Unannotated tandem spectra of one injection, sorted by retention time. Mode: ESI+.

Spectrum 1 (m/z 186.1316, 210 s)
strong (>30%): 163.1149 145.1044 95.0165 93.0372 79.0216 61.0112
medium (5-30%): 181.1263 107.0534 84.9608 81.0014 77.0064 75.0267 62.9909
weak (<5%): 117.0748

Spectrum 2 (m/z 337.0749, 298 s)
strong (>30%): 337.0729
medium (5-30%): 178.1806 113.8431 77.9388
weak (<5%): 60.0451

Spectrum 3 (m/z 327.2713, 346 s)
strong (>30%): 95.0165
medium (5-30%): 327.2699 215.2297 135.9964 117.0347 83.0860 77.0060
weak (<5%): 75.8859 53.0498

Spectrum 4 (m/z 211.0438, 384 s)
strong (>30%): 152.0068 137.9678 119.9574
medium (5-30%): 187.9949 187.9785 169.9847 169.0799 168.0772 151.0113 150.0659
weak (<5%): 129.8372 51.9971

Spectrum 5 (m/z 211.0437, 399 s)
strong (>30%): 152.0068 137.9679 119.9574
medium (5-30%): 187.9948 169.0802 168.0767 151.0113
weak (<5%): 175.1019 150.9089 130.0578 105.8527 105.0837 84.9770 81.9980

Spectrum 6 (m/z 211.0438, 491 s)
strong (>30%): 152.0068
medium (5-30%): 211.0451 203.1172 170.0304 169.0804 168.0770 154.1864 151.0115 96.0502

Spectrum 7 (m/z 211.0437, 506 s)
strong (>30%): 152.0066
medium (5-30%): 170.0301 169.0801 168.0774 151.0119 119.9567 103.0060 65.0748

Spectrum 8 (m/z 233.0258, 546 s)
strong (>30%): 147.0145 104.0088 87.9776
medium (5-30%): 205.1006 150.0663 124.0880 105.0036 83.0612 65.9229
weak (<5%): 57.0672

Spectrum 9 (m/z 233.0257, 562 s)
strong (>30%): 147.0142 104.0087 87.9776
medium (5-30%): 204.1602 150.0663 148.0864 105.0039 83.0610 57.9988 57.0740
weak (<5%): 136.1692

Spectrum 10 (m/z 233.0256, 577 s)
strong (>30%): 104.0088 87.9776
medium (5-30%): 183.8344 150.0670 148.0877 147.0142 131.0462 105.0043 83.0612

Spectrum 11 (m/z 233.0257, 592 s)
strong (>30%): 147.0141 104.0088 87.9776
medium (5-30%): 150.0665 105.0039 83.0612
weak (<5%): 51.0310

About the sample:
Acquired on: Q Exactive
Method: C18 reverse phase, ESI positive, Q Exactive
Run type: blank
Dataset: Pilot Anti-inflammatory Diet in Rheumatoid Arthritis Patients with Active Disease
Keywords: rheumatoid arthritis, diet
